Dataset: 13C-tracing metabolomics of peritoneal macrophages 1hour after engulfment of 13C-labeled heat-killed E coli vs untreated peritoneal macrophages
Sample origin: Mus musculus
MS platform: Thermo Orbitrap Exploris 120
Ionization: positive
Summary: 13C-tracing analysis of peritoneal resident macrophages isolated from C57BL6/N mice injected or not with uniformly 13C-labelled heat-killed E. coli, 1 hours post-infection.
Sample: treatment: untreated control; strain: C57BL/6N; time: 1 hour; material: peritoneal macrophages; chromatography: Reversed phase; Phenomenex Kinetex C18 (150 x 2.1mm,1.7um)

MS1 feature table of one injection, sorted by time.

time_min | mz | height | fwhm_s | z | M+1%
1.99 | 132.531 | 2.5e5 | 9 | - | -
1.99 | 277.216 | 2.2e5 | 2 | - | -
1.99 | 234.114 | 1.8e5 | 2 | - | -
1.99 | 322.186 | 1.4e5 | 2 | - | -
1.99 | 185.117 | 1.4e5 | 2 | - | -
1.99 | 385.167 | 1.1e5 | 2 | - | -
1.99 | 426.194 | 1.1e5 | 2 | - | -
1.99 | 214.601 | 1.0e5 | 1 | - | -
1.99 | 235.114 | 9.1e4 | 1 | - | -
1.99 | 203.091 | 7.4e4 | 1 | - | -
1.99 | 209.013 | 6.9e4 | 11 | - | -
2.00 | 213.600 | 5.1e5 | 2 | 2 | 21
2.00 | 352.291 | 4.5e5 | 9 | - | -
2.00 | 112.520 | 1.9e5 | 9 | - | -
2.00 | 336.278 | 1.5e5 | 6 | - | -
2.00 | 385.333 | 1.3e5 | 10 | 2 | 57
2.00 | 327.141 | 1.1e5 | 1 | - | -
2.00 | 375.212 | 1.1e5 | 2 | - | -
2.00 | 348.274 | 1.0e5 | 1 | - | -
2.00 | 329.316 | 8.5e4 | 1 | - | -
2.00 | 624.351 | 7.1e4 | 2 | - | -
2.00 | 573.303 | 6.3e4 | 2 | - | -
2.00 | 387.274 | 1.1e6 | 2 | 1 | 23
2.00 | 253.264 | 7.1e5 | 2 | 1 | 17
2.00 | 689.560 | 3.4e5 | 11 | 1 | 41
2.00 | 526.293 | 2.7e5 | 2 | 1 | 29
2.00 | 90.008 | 1.6e5 | 1 | - | -
2.00 | 288.641 | 1.5e5 | 2 | - | -
2.00 | 230.106 | 1.3e5 | 2 | - | -
2.00 | 205.017 | 1.1e5 | 25 | - | -
2.00 | 443.240 | 1.1e5 | 1 | - | -
2.00 | 555.293 | 8.6e4 | 2 | - | -
2.00 | 319.224 | 6.5e4 | 4 | - | -
2.00 | 158.096 | 6.1e4 | 4 | - | -
2.00 | 422.311 | 6.0e4 | 1 | - | -
2.01 | 701.560 | 8.6e5 | 12 | - | -
2.01 | 544.338 | 3.5e5 | 2 | 1 | 26
2.01 | 270.315 | 2.8e5 | 1 | - | -
2.01 | 785.653 | 2.5e5 | 16 | - | -
2.01 | 155.107 | 2.4e5 | 4 | - | -
2.01 | 708.545 | 2.1e5 | 15 | - | -
2.01 | 369.263 | 1.9e5 | 2 | - | -
2.01 | 406.748 | 1.9e5 | 10 | - | -
2.01 | 812.544 | 1.7e5 | 27 | 1 | 58
2.01 | 78.287 | 9.4e4 | 12 | - | -
2.01 | 450.343 | 8.9e4 | 1 | - | -
2.01 | 809.652 | 8.3e4 | 6 | - | -
2.01 | 316.321 | 7.8e4 | 2 | - | -
2.01 | 530.324 | 7.2e4 | 4 | - | -
2.01 | 215.128 | 6.4e4 | 1 | - | -
2.01 | 78.175 | 2.4e5 | 15 | - | -
2.01 | 136.022 | 1.4e5 | 2 | - | -
2.01 | 391.284 | 1.1e5 | 18 | - | -
2.01 | 199.130 | 9.7e4 | 2 | - | -
2.01 | 340.357 | 9.5e4 | 3 | - | -
2.01 | 454.293 | 8.5e4 | 11 | - | -
2.01 | 839.563 | 8.0e4 | 9 | - | -
2.01 | 157.122 | 8.0e4 | 11 | - | -
2.01 | 397.324 | 7.3e4 | 3 | - | -
2.01 | 385.183 | 7.3e4 | 2 | - | -
2.01 | 81.619 | 6.3e4 | 5 | - | -
2.01 | 344.215 | 5.8e4 | 4 | - | -
2.02 | 300.290 | 6.9e5 | 2 | 1 | 20
2.02 | 143.143 | 6.8e5 | 2 | - | -
2.02 | 416.337 | 2.0e5 | 2 | - | -
2.02 | 105.091 | 1.7e5 | 2 | - | -
2.02 | 282.279 | 1.5e5 | 1 | - | -
2.02 | 161.154 | 1.5e5 | 2 | - | -
2.02 | 87.081 | 1.4e5 | 2 | - | -
2.02 | 155.143 | 1.3e5 | 5 | - | -
2.02 | 257.172 | 1.3e5 | 2 | - | -
2.02 | 128.107 | 1.1e5 | 3 | - | -
2.02 | 241.216 | 9.0e4 | 6 | - | -
2.02 | 680.414 | 7.2e4 | 6 | - | -
2.02 | 374.326 | 2.4e5 | 2 | - | -
2.02 | 261.110 | 1.9e5 | 2 | - | -
2.02 | 357.301 | 1.6e5 | 10 | - | -
2.02 | 353.800 | 7.8e4 | 4 | - | -
2.02 | 406.338 | 6.8e4 | 3 | - | -
2.02 | 372.311 | 5.3e5 | 2 | 1 | 21
2.02 | 674.512 | 2.6e5 | 23 | - | -
2.02 | 112.520 | 1.4e5 | 3 | - | -
2.02 | 78.505 | 7.0e4 | 11 | - | -
2.02 | 114.017 | 6.7e4 | 2 | - | -
2.02 | 155.994 | 5.5e4 | 3 | - | -
2.02 | 594.377 | 5.4e4 | 2 | - | -
2.03 | 500.379 | 1.6e5 | 2 | - | -
2.03 | 211.169 | 1.4e5 | 3 | - | -
2.03 | 90.008 | 1.0e5 | 2 | - | -
2.03 | 610.335 | 9.2e4 | 13 | - | -
2.03 | 529.312 | 8.1e4 | 4 | - | -
2.03 | 247.227 | 7.4e4 | 3 | - | -
2.03 | 295.191 | 6.9e4 | 2 | - | -
2.03 | 766.538 | 6.9e4 | 9 | - | -
2.03 | 399.345 | 6.2e4 | 2 | - | -
2.03 | 183.988 | 6.0e4 | 4 | - | -
2.03 | 258.279 | 9.3e5 | 2 | 1 | 14
2.03 | 250.178 | 4.8e5 | 2 | - | -
2.03 | 191.164 | 2.4e5 | 2 | - | -
2.03 | 269.211 | 1.6e5 | 15 | - | -
